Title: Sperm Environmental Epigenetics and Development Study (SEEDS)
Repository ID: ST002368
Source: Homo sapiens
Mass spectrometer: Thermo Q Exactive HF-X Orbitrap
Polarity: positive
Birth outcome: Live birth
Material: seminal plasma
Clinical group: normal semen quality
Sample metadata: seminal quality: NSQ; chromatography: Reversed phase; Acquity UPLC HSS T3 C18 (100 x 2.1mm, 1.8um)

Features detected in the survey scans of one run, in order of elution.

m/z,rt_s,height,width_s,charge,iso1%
96.042,960,3.0e6,157,-,-
468.309,960,2.1e6,6,-,-
337.271,963,8.5e6,5,-,-
109.101,963,2.1e6,8,-,-
335.256,966,1.7e6,10,-,-
167.983,967,2.3e7,17,-,-
129.030,967,2.0e7,15,-,-
75.044,967,1.6e7,37,-,-
199.011,967,1.5e7,34,-,-
160.990,967,4.3e6,159,-,-
359.244,970,1.9e7,4,-,-
221.226,970,1.7e7,4,-,-
350.258,970,1.3e7,4,-,-
81.070,970,1.1e7,4,-,-
433.209,970,1.0e7,7,-,-
123.117,970,9.8e6,4,-,-
407.275,970,8.9e6,9,-,-
337.292,970,8.2e6,4,-,-
431.209,970,7.2e6,10,-,-
88.566,970,7.1e6,4,-,-
369.240,970,6.2e6,4,-,-
358.244,970,5.9e6,10,-,-
137.133,970,5.6e6,4,-,-
452.314,970,4.8e6,6,-,-
435.205,970,4.0e6,10,1,29
458.233,970,3.8e6,4,-,-
434.206,970,2.8e6,10,-,-
411.224,970,2.7e6,9,-,-
83.086,970,2.1e6,6,-,-
94.041,970,1.6e6,7,-,-
430.212,970,1.6e6,10,-,-
416.222,970,1.4e6,10,-,-
156.100,970,1.1e6,10,-,-
813.686,972,3.0e6,6,1,59
387.204,972,1.2e6,9,-,-
787.669,972,1.1e6,7,-,-
154.956,975,3.2e6,30,-,-
341.305,976,1.4e7,9,-,-
151.005,979,1.6e7,9,-,-
305.247,979,1.4e7,11,-,-
157.084,981,1.1e7,17,-,-
357.300,982,7.1e6,6,-,-
339.289,982,6.7e6,6,-,-
265.252,982,6.1e6,6,-,-
325.271,982,1.8e6,9,-,-
122.985,984,1.8e6,15,-,-
129.030,985,2.6e7,14,-,-
151.005,989,1.7e7,17,-,-
121.987,989,1.2e7,30,-,-
122.985,990,2.4e6,14,-,-
80.948,992,2.9e6,25,-,-
90.977,992,1.5e6,37,-,-
617.512,992,1.3e6,13,1,49
249.185,992,8.7e5,9,-,-
455.334,995,1.6e7,5,-,-
95.323,995,7.8e6,8,-,-
267.268,995,7.6e6,6,-,-
350.987,995,9.1e5,17,-,-
379.282,996,2.6e6,6,-,-
167.988,998,2.8e6,34,-,-
194.980,998,2.4e6,30,-,-
376.342,1001,2.1e7,9,-,-
299.294,1001,1.3e7,4,-,-
461.241,1001,9.7e6,10,-,-
369.300,1001,8.6e6,4,-,-
459.240,1001,6.6e6,10,-,-
249.258,1001,5.5e6,9,-,-
109.101,1001,5.2e6,6,-,-
397.272,1001,5.1e6,9,-,-
365.324,1001,4.8e6,6,-,-
435.306,1001,3.7e6,6,-,-
81.070,1001,2.9e6,6,-,-
123.117,1001,2.8e6,6,-,-
156.100,1001,1.8e6,6,-,-
165.090,1001,1.7e6,6,-,-
137.133,1001,1.6e6,6,-,-
413.234,1001,1.1e6,7,-,-
462.238,1002,6.4e6,10,-,-
122.975,1007,2.2e7,9,-,-
121.987,1007,1.5e7,8,-,-
122.985,1008,3.8e6,9,-,-
151.005,1010,1.6e7,11,1,4
391.284,1012,2.0e7,5,-,-
167.988,1013,4.2e6,11,-,-
166.980,1013,9.1e5,14,-,-
139.073,1015,2.4e7,29,-,-
393.297,1015,1.4e7,8,1,23
122.985,1018,5.1e6,13,-,-
166.981,1020,1.2e6,17,-,-
427.282,1021,1.2e6,9,-,-
667.528,1023,1.1e6,8,-,-
153.006,1024,1.7e7,14,-,-
157.084,1026,1.9e7,28,1,8
185.079,1026,1.6e6,68,-,-
199.094,1026,1.5e6,85,-,-
197.079,1026,1.3e6,85,-,-
881.758,1026,9.2e5,30,1,53
173.029,1027,1.7e7,27,-,-
123.993,1027,9.7e6,25,-,-
176.923,1027,1.5e6,64,-,-
143.068,1027,1.1e6,68,-,-
153.006,1029,1.8e7,10,-,-
239.162,1029,5.3e6,68,-,-
217.105,1029,5.1e6,67,1,10
187.094,1029,1.2e6,65,-,-
211.094,1029,1.1e6,117,-,-
236.072,1029,9.8e5,65,-,-
136.073,1029,8.7e5,83,-,-
90.977,1031,3.6e6,64,-,-
365.303,1031,2.8e6,9,-,-
419.315,1035,1.2e7,10,1,26
145.134,1035,2.6e6,67,-,-
859.607,1035,2.5e6,8,1,53
521.241,1035,1.0e6,10,-,-
167.979,1035,1.0e6,25,-,-
110.322,1035,9.9e5,10,-,-
522.238,1035,9.5e5,10,-,-
118.120,1035,9.2e5,43,-,-
173.079,1037,9.2e6,68,1,7
149.023,1037,6.3e6,13,1,8
163.039,1037,4.2e6,13,-,-
181.050,1037,4.0e6,13,-,-
215.125,1037,2.3e6,68,-,-
113.107,1037,2.0e6,65,-,-
166.981,1037,1.8e6,27,-,-
455.313,1040,5.4e6,11,1,28
167.988,1042,6.5e6,10,-,-
138.053,1042,1.1e6,30,-,-
144.066,1042,9.7e5,10,-,-
239.106,1042,9.0e5,25,-,-
153.006,1043,1.9e7,10,-,-
123.993,1043,1.1e7,19,-,-
166.981,1043,1.6e6,35,-,-
171.063,1043,1.4e6,68,-,-
185.042,1043,1.4e6,68,-,-
569.455,1045,2.1e6,6,-,-
676.547,1046,1.2e7,5,-,-
184.073,1046,4.2e6,6,-,-
834.680,1048,2.7e6,6,1,58
167.979,1048,9.4e5,8,-,-
153.089,1050,2.8e6,67,-,-
153.006,1051,2.0e7,11,-,-
157.084,1051,1.8e7,13,-,-
644.596,1053,5.7e6,8,1,43
604.603,1053,1.2e6,6,-,-
469.329,1056,8.8e6,6,1,30
719.571,1059,2.7e6,5,-,-
101.096,1061,2.4e7,60,-,-
447.345,1061,3.1e6,13,1,24
357.147,1061,1.1e6,16,-,-
378.751,1064,1.4e6,11,-,-
670.611,1066,1.2e6,8,-,-
157.084,1067,2.0e7,11,-,-
158.964,1067,3.6e6,67,-,-
183.099,1067,1.6e6,68,-,-
226.951,1067,9.5e5,48,-,-
725.557,1072,2.6e7,6,1,40
184.073,1072,9.7e6,6,-,-
380.750,1072,8.5e6,6,2,35
396.264,1072,7.9e6,6,2,73
380.251,1072,7.8e6,6,1,38
379.250,1072,5.1e6,6,-,-
166.981,1075,1.8e6,41,-,-
619.528,1077,1.5e6,6,-,-
837.683,1078,1.6e6,6,-,-
153.006,1080,2.2e7,25,-,-
123.993,1080,1.2e7,33,-,-
173.078,1080,9.2e6,35,-,-
815.701,1080,6.2e6,6,1,49
139.073,1081,1.2e7,35,-,-
239.162,1081,4.6e6,33,-,-
717.591,1081,3.4e6,5,-,-
853.727,1081,3.0e6,14,-,-
90.977,1088,3.8e6,35,-,-
134.959,1089,2.0e7,84,-,-
123.993,1089,1.3e7,16,-,-
167.988,1089,6.8e6,27,-,-
167.979,1089,1.1e6,11,-,-
758.570,1092,9.7e6,6,1,45
171.099,1096,4.2e6,35,-,-
157.084,1097,2.0e7,35,-,-
122.985,1097,8.3e6,87,-,-
201.007,1099,2.2e7,106,-,-
108.081,1099,1.8e7,104,-,-
96.042,1099,6.6e6,36,-,-
208.011,1099,5.5e6,35,-,-
266.998,1099,4.5e6,35,-,-
118.125,1099,9.4e5,16,-,-
129.030,1100,2.6e7,24,-,-
153.006,1100,2.5e7,23,-,-
394.766,1104,2.6e6,6,2,52
394.266,1104,2.2e6,6,-,-
784.586,1104,2.2e6,11,1,42
410.779,1104,1.5e6,6,-,-
184.073,1105,3.4e6,8,-,-
806.568,1107,1.9e6,9,-,-
750.544,1108,1.3e7,6,1,46
853.727,1108,6.7e6,8,1,64
135.117,1108,4.0e6,6,-,-
772.526,1108,3.3e6,4,-,-
91.054,1108,3.2e6,6,-,-
553.460,1108,2.4e6,8,-,-
95.086,1108,2.1e6,6,-,-
881.758,1108,1.3e6,6,-,-
381.298,1108,1.2e6,12,-,-
757.622,1111,2.2e6,6,1,47
151.005,1113,2.0e7,117,-,-
157.084,1113,1.8e7,12,-,-
168.986,1114,4.5e6,11,-,-
409.255,1114,3.9e6,6,2,46
129.030,1116,2.6e7,6,-,-
134.959,1116,2.3e7,27,-,-
782.568,1116,1.4e7,6,1,50
478.330,1116,4.1e6,11,-,-
407.756,1116,1.9e6,6,-,-
718.539,1117,6.3e6,6,-,-
585.449,1117,2.8e6,5,-,-
101.096,1121,2.3e7,16,-,-
123.993,1122,1.2e7,8,-,-
726.544,1122,1.7e6,6,-,-
201.007,1124,2.3e7,8,-,-
808.584,1124,2.0e6,6,1,41
168.976,1124,9.0e5,84,-,-
786.602,1125,4.2e6,11,1,53
744.555,1125,3.0e6,6,-,-
766.537,1125,1.3e6,6,-,-
778.617,1130,1.0e7,6,1,42
588.533,1132,7.0e6,8,1,37
166.998,1132,9.1e5,19,-,-
647.459,1135,1.4e6,6,-,-
702.544,1136,1.1e7,8,-,-
167.988,1136,1.0e7,17,-,-
166.981,1136,2.4e6,30,-,-
685.436,1143,2.1e7,6,1,42
663.454,1143,1.2e7,6,1,42
759.638,1144,2.6e7,8,1,49
408.282,1144,2.8e6,8,1,44
408.781,1144,2.5e6,8,2,49
184.073,1144,2.2e6,6,-,-
407.282,1144,1.9e6,8,-,-
781.620,1146,1.2e7,9,1,49
728.560,1146,1.5e6,9,-,-
424.295,1146,1.5e6,6,2,82
166.981,1148,2.9e6,44,-,-
785.654,1154,2.5e6,13,-,-
167.988,1155,1.1e7,8,-,-
168.986,1155,4.5e6,9,-,-
672.627,1157,3.4e6,8,1,45
788.617,1160,4.0e6,9,1,47
786.657,1160,1.3e6,13,-,-
746.570,1162,2.4e6,6,-,-
